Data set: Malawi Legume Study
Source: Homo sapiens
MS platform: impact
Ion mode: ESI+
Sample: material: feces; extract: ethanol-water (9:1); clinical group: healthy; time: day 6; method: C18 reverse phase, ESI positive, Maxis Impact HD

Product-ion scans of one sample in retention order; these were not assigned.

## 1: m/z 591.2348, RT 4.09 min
picco 415.2016 int. 100 | picco 416.2121 int. 40 | picco 591.2364 int. 36 | picco 371.1375 int. 20 | picco 139.0428 int. 8 | picco 260.1488 int. 7 | picco 417.2082 int. 7 | picco 562.0313 int. 7 | picco 387.1730 int. 6 | picco 123.0891 int. 6 | picco 373.2637 int. 6 | picco 184.9727 int. 6 | picco 313.9803 int. 6 | picco 344.1458 int. 6 | picco 355.2594 int. 6 | picco 528.2003 int. 5 | picco 385.1693 int. 5 | picco 411.2274 int. 5

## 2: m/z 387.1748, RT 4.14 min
picco 387.1707 int. 100 | picco 372.1733 int. 14 | picco 372.2388 int. 11 | picco 164.0568 int. 11 | picco 385.3212 int. 11 | picco 343.1137 int. 11 | picco 344.1166 int. 10 | picco 95.0835 int. 10 | picco 194.9440 int. 9 | picco 141.0024 int. 9 | picco 175.1462 int. 9 | picco 340.1888 int. 9 | picco 354.9753 int. 9 | picco 258.1346 int. 9 | picco 179.0302 int. 8 | picco 235.8714 int. 8 | picco 356.2448 int. 8 | picco 222.0507 int. 7

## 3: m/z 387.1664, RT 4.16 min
picco 387.1667 int. 100 | picco 343.1129 int. 15 | picco 227.1188 int. 10 | picco 297.1236 int. 7 | picco 291.9949 int. 6 | picco 287.1356 int. 6 | picco 214.1744 int. 5 | picco 286.1222 int. 5 | picco 245.7822 int. 5 | picco 298.1373 int. 5 | picco 156.0751 int. 5 | picco 335.0042 int. 5 | picco 233.0775 int. 4 | picco 327.1549 int. 4 | picco 197.0808 int. 4 | picco 169.0803 int. 4 | picco 170.1011 int. 4 | picco 181.0756 int. 4

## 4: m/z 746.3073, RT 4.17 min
picco 583.2494 int. 100 | picco 746.3092 int. 48 | picco 584.2600 int. 41 | picco 297.1235 int. 31 | picco 382.9869 int. 20 | picco 534.0363 int. 20 | picco 459.1793 int. 15 | picco 459.4943 int. 15 | picco 420.1955 int. 14 | picco 299.1113 int. 13 | picco 124.0866 int. 13 | picco 225.1237 int. 13 | picco 317.1404 int. 13 | picco 464.1917 int. 13 | picco 369.4550 int. 12 | picco 405.2574 int. 12 | picco 438.8368 int. 12 | picco 663.9534 int. 12

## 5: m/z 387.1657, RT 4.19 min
picco 343.1082 int. 100 | picco 297.1254 int. 90 | picco 300.0814 int. 49 | picco 385.2470 int. 44 | picco 241.0908 int. 39 | picco 255.0892 int. 38 | picco 105.0464 int. 38 | picco 335.2390 int. 38 | picco 359.1627 int. 38 | picco 183.0913 int. 37 | picco 127.0791 int. 36 | picco 259.9474 int. 33 | picco 353.2583 int. 29 | picco 371.2561 int. 29 | picco 255.1621 int. 28 | picco 268.2362 int. 28 | picco 277.2122 int. 28 | picco 327.0953 int. 28

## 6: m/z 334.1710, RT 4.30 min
picco 149.0600 int. 100 | picco 105.0332 int. 41 | picco 334.1689 int. 31 | picco 246.1604 int. 31 | picco 237.1535 int. 27 | picco 325.1747 int. 23 | picco 150.0672 int. 18 | picco 255.1464 int. 14 | picco 143.0874 int. 12 | picco 158.9997 int. 11 | picco 204.9153 int. 11 | picco 316.1718 int. 11 | picco 320.9318 int. 11 | picco 236.1593 int. 11 | picco 296.9620 int. 11 | picco 107.0882 int. 10 | picco 83.0808 int. 10 | picco 172.0422 int. 10

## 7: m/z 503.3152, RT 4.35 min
picco 503.3228 int. 100 | picco 128.1392 int. 12 | picco 267.9474 int. 11 | picco 370.2120 int. 11 | picco 421.7671 int. 11 | picco 143.0850 int. 11 | picco 277.1557 int. 10 | picco 155.1070 int. 10 | picco 120.0798 int. 10 | picco 250.8725 int. 10 | picco 308.9392 int. 10 | picco 99.0816 int. 9 | picco 175.1103 int. 9 | picco 272.1380 int. 9 | picco 299.1532 int. 9 | picco 383.0980 int. 9 | picco 415.2013 int. 9 | picco 501.2899 int. 9

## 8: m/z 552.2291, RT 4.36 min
picco 529.2108 int. 100 | picco 413.2385 int. 81 | picco 431.2543 int. 59 | picco 530.2214 int. 47 | picco 493.1940 int. 43 | picco 511.2044 int. 34 | picco 395.2195 int. 33 | picco 531.2117 int. 24 | picco 364.1452 int. 16 | picco 412.8943 int. 15 | picco 414.2393 int. 14 | picco 275.2072 int. 12 | picco 375.1730 int. 12 | picco 385.2221 int. 12 | picco 121.1031 int. 11 | picco 321.2847 int. 11 | picco 343.0588 int. 11 | picco 272.9921 int. 11

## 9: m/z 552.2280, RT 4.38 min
picco 529.2136 int. 100 | picco 530.2181 int. 80 | picco 413.2380 int. 58 | picco 531.2063 int. 44 | picco 511.2073 int. 36 | picco 493.1916 int. 27 | picco 431.2484 int. 23 | picco 201.1641 int. 22 | picco 414.2397 int. 21 | picco 432.2500 int. 19 | picco 395.2232 int. 17 | picco 321.2594 int. 14 | picco 396.2303 int. 13 | picco 512.2058 int. 13 | picco 214.9157 int. 13 | picco 121.1042 int. 12 | picco 494.2049 int. 12 | picco 161.1311 int. 11

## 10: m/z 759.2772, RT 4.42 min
picco 583.2544 int. 100 | picco 297.1242 int. 87 | picco 759.2821 int. 41 | picco 584.2696 int. 40 | picco 298.1352 int. 21 | picco 238.1093 int. 14 | picco 688.9053 int. 10 | picco 619.2495 int. 10 | picco 659.2686 int. 10 | picco 476.4221 int. 10 | picco 600.1723 int. 10 | picco 253.1369 int. 9 | picco 607.4322 int. 9 | picco 722.3785 int. 9 | picco 136.0674 int. 9 | picco 436.1910 int. 9 | picco 624.4753 int. 9 | picco 513.7271 int. 9

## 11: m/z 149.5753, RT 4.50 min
picco 105.0325 int. 100 | picco 122.0211 int. 80 | picco 127.0499 int. 63 | picco 94.0658 int. 37

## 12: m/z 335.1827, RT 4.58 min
picco 335.1864 int. 100 | picco 149.0627 int. 22 | picco 150.0620 int. 22 | picco 301.6804 int. 20 | picco 333.1758 int. 17 | picco 306.1929 int. 15 | picco 112.9914 int. 14 | picco 180.0806 int. 12 | picco 210.8908 int. 12 | picco 79.0543 int. 12 | picco 314.1635 int. 11 | picco 174.9686 int. 10 | picco 86.0961 int. 10 | picco 131.0864 int. 10 | picco 329.0102 int. 10 | picco 177.0879 int. 10 | picco 182.9305 int. 10 | picco 316.9690 int. 10

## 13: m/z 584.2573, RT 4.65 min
picco 297.1210 int. 100 | picco 584.2601 int. 58 | picco 298.1259 int. 24 | picco 199.0192 int. 16 | picco 297.0878 int. 16 | picco 210.1176 int. 14 | picco 209.1063 int. 13 | picco 581.3302 int. 12 | picco 287.1391 int. 11 | picco 193.0782 int. 11 | picco 280.1227 int. 11 | picco 285.1282 int. 11 | picco 217.0278 int. 10 | picco 299.1375 int. 10 | picco 210.0953 int. 9 | picco 386.1246 int. 9 | picco 323.9602 int. 9 | picco 343.1620 int. 8

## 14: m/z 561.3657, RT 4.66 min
picco 561.3579 int. 100 | picco 367.3396 int. 29 | picco 159.1179 int. 28 | picco 451.8667 int. 17 | picco 383.3275 int. 14 | picco 135.1213 int. 13 | picco 233.9310 int. 13 | picco 248.9266 int. 13 | picco 142.9261 int. 12 | picco 163.1057 int. 12 | picco 261.1041 int. 12 | picco 285.1414 int. 12 | picco 392.8773 int. 12 | picco 149.0532 int. 11 | picco 402.0429 int. 11 | picco 101.0929 int. 11 | picco 229.2032 int. 11 | picco 247.9308 int. 11

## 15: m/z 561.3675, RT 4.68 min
picco 367.3316 int. 100 | picco 95.0866 int. 78 | picco 368.3539 int. 71 | picco 383.3322 int. 56 | picco 447.3943 int. 55 | picco 489.9915 int. 46 | picco 85.9549 int. 44 | picco 421.8834 int. 44 | picco 385.3512 int. 43 | picco 409.1549 int. 43 | picco 415.1613 int. 41 | picco 270.2288 int. 40 | picco 355.8622 int. 40 | picco 417.1803 int. 40 | picco 127.1124 int. 39 | picco 242.9944 int. 39 | picco 267.1206 int. 39 | picco 360.9025 int. 37

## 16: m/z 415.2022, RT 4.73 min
picco 415.2034 int. 100 | picco 371.1405 int. 84 | picco 372.1441 int. 20 | picco 243.8602 int. 12 | picco 312.8634 int. 10 | picco 319.8777 int. 10 | picco 357.9462 int. 10 | picco 395.2885 int. 10 | picco 397.1874 int. 10 | picco 163.1459 int. 10 | picco 321.9931 int. 10 | picco 348.0547 int. 9 | picco 139.1491 int. 8 | picco 173.1294 int. 8 | picco 175.1534 int. 8 | picco 293.1408 int. 7 | picco 335.9573 int. 7 | picco 290.9392 int. 7

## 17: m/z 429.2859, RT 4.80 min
picco 429.2834 int. 100 | picco 427.1690 int. 13 | picco 373.7018 int. 9 | picco 97.0661 int. 9 | picco 133.0660 int. 9 | picco 384.0463 int. 8 | picco 408.9976 int. 8 | picco 208.0562 int. 7 | picco 215.1826 int. 7 | picco 252.0536 int. 7 | picco 282.9858 int. 7 | picco 403.1197 int. 7 | picco 133.0443 int. 7 | picco 173.1252 int. 7 | picco 382.7712 int. 6 | picco 235.1390 int. 6 | picco 290.0884 int. 6 | picco 381.9146 int. 6

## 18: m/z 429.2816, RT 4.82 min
picco 429.2829 int. 100 | picco 407.0510 int. 13 | picco 291.0152 int. 10 | picco 351.2138 int. 9 | picco 274.0516 int. 8 | picco 190.1022 int. 8 | picco 336.0212 int. 7 | picco 413.3066 int. 7 | picco 126.1167 int. 6 | picco 352.1046 int. 6 | picco 387.2339 int. 6 | picco 427.2041 int. 6 | picco 285.0635 int. 6 | picco 225.1667 int. 6 | picco 209.0703 int. 6 | picco 252.1702 int. 6 | picco 220.1102 int. 5 | picco 254.2002 int. 5

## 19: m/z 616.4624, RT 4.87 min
picco 383.3325 int. 100 | picco 616.4566 int. 93 | picco 117.0907 int. 70 | picco 599.4385 int. 50 | picco 289.9441 int. 41 | picco 366.3316 int. 39 | picco 577.3677 int. 38 | picco 290.9249 int. 38 | picco 247.9327 int. 26 | picco 365.3191 int. 26 | picco 540.0030 int. 26 | picco 413.9800 int. 24 | picco 141.0180 int. 21 | picco 395.9637 int. 21 | picco 437.3564 int. 21 | picco 455.9928 int. 21 | picco 475.9954 int. 21 | picco 268.9235 int. 20

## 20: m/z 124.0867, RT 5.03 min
picco 124.0873 int. 100 | picco 99.9470 int. 4

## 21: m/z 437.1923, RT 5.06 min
picco 437.1940 int. 100 | picco 295.0803 int. 5 | picco 120.0948 int. 4 | picco 351.9889 int. 4 | picco 198.0527 int. 4 | picco 147.0994 int. 4 | picco 216.1316 int. 4 | picco 83.0854 int. 4 | picco 261.1692 int. 4 | picco 171.1179 int. 3 | picco 329.1156 int. 3 | picco 255.1158 int. 3 | picco 177.9742 int. 3 | picco 256.2013 int. 3 | picco 353.9057 int. 3 | picco 168.0696 int. 3 | picco 371.1414 int. 3 | picco 372.0175 int. 3

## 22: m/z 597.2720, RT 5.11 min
picco 597.2726 int. 100 | picco 311.1306 int. 22 | picco 297.1260 int. 21 | picco 341.3041 int. 20 | picco 312.1393 int. 18 | picco 298.1293 int. 17 | picco 238.1076 int. 11 | picco 595.3825 int. 10 | picco 215.1817 int. 9 | picco 311.0753 int. 9 | picco 161.1312 int. 9 | picco 104.1042 int. 9 | picco 176.9982 int. 9 | picco 225.0637 int. 9 | picco 360.9709 int. 9 | picco 204.0933 int. 8 | picco 299.1391 int. 8 | picco 572.5062 int. 8

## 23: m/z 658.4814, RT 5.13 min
picco 117.0901 int. 100 | picco 175.1334 int. 49 | picco 233.1720 int. 32 | picco 291.2184 int. 26 | picco 519.3642 int. 14 | picco 656.2626 int. 13 | picco 465.3406 int. 12 | picco 231.1641 int. 11 | picco 524.2330 int. 10 | picco 291.1764 int. 10 | picco 118.0959 int. 9 | picco 446.0219 int. 9 | picco 176.1261 int. 9 | picco 395.1905 int. 9 | picco 565.9921 int. 9 | picco 243.0797 int. 8 | picco 349.2578 int. 8 | picco 101.0992 int. 8

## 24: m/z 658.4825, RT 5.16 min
picco 117.0917 int. 100 | picco 175.1343 int. 47 | picco 233.1741 int. 36 | picco 291.2183 int. 27 | picco 234.1718 int. 12 | picco 656.2981 int. 9 | picco 655.2534 int. 8 | picco 174.9329 int. 8 | picco 523.2085 int. 8 | picco 227.1477 int. 7 | picco 407.3076 int. 7 | picco 533.1130 int. 7 | picco 451.2582 int. 7 | picco 254.0119 int. 7 | picco 292.2359 int. 6 | picco 464.4111 int. 6 | picco 549.0102 int. 6 | picco 561.2227 int. 6

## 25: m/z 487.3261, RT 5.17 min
picco 487.3211 int. 100 | picco 357.2869 int. 14 | picco 445.2809 int. 13 | picco 409.1802 int. 12 | picco 447.2259 int. 11 | picco 449.2552 int. 9 | picco 465.2369 int. 9 | picco 140.0723 int. 9 | picco 243.2348 int. 9 | picco 454.5036 int. 9 | picco 449.2209 int. 8 | picco 446.2753 int. 8 | picco 212.8674 int. 8 | picco 394.4791 int. 7 | picco 395.2257 int. 7 | picco 170.0783 int. 7 | picco 449.4250 int. 7 | picco 161.0984 int. 7

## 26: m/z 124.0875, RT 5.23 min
picco 124.0875 int. 100 | picco 116.9771 int. 8

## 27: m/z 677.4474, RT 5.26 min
picco 677.4454 int. 100 | picco 365.1360 int. 35 | picco 261.2295 int. 15 | picco 675.3623 int. 15 | picco 620.6711 int. 14 | picco 237.1873 int. 11 | picco 367.2079 int. 11 | picco 421.9820 int. 11 | picco 286.0334 int. 10 | picco 593.9933 int. 10 | picco 445.9767 int. 10 | picco 490.0266 int. 10 | picco 543.5144 int. 10 | picco 633.2653 int. 10 | picco 674.4948 int. 9 | picco 175.1431 int. 9 | picco 325.1768 int. 9 | picco 521.0887 int. 9

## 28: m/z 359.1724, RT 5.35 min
picco 359.1734 int. 100 | picco 156.0341 int. 17 | picco 85.0288 int. 12 | picco 201.0106 int. 9 | picco 278.1463 int. 8 | picco 323.2892 int. 8 | picco 171.0019 int. 7 | picco 243.8683 int. 7 | picco 308.0831 int. 7 | picco 177.0110 int. 7 | picco 355.2189 int. 7 | picco 229.1505 int. 7 | picco 121.0956 int. 7 | picco 322.1621 int. 7 | picco 337.0004 int. 7 | picco 210.0518 int. 6 | picco 263.0439 int. 6 | picco 262.2493 int. 6

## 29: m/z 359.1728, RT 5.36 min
picco 359.1736 int. 100 | picco 228.0555 int. 17 | picco 311.0631 int. 13 | picco 130.9998 int. 13 | picco 156.0358 int. 13 | picco 278.1235 int. 11 | picco 237.0264 int. 10 | picco 200.0441 int. 9 | picco 158.9981 int. 8 | picco 219.0450 int. 8 | picco 235.1080 int. 8 | picco 189.0117 int. 8 | picco 125.0215 int. 7 | picco 337.1906 int. 7 | picco 181.0589 int. 7 | picco 338.2555 int. 7 | picco 109.1143 int. 7 | picco 148.0556 int. 6

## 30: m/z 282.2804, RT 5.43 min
picco 282.2828 int. 100 | picco 252.2742 int. 12 | picco 81.0672 int. 9 | picco 85.0281 int. 8 | picco 123.1128 int. 7 | picco 264.2734 int. 7 | picco 154.9439 int. 7 | picco 264.2334 int. 7 | picco 159.0084 int. 6 | picco 145.0681 int. 6 | picco 95.0853 int. 6 | picco 214.9918 int. 6 | picco 262.2554 int. 6 | picco 109.1019 int. 5 | picco 222.0824 int. 5 | picco 223.2156 int. 5 | picco 136.9990 int. 5 | picco 115.0696 int. 4
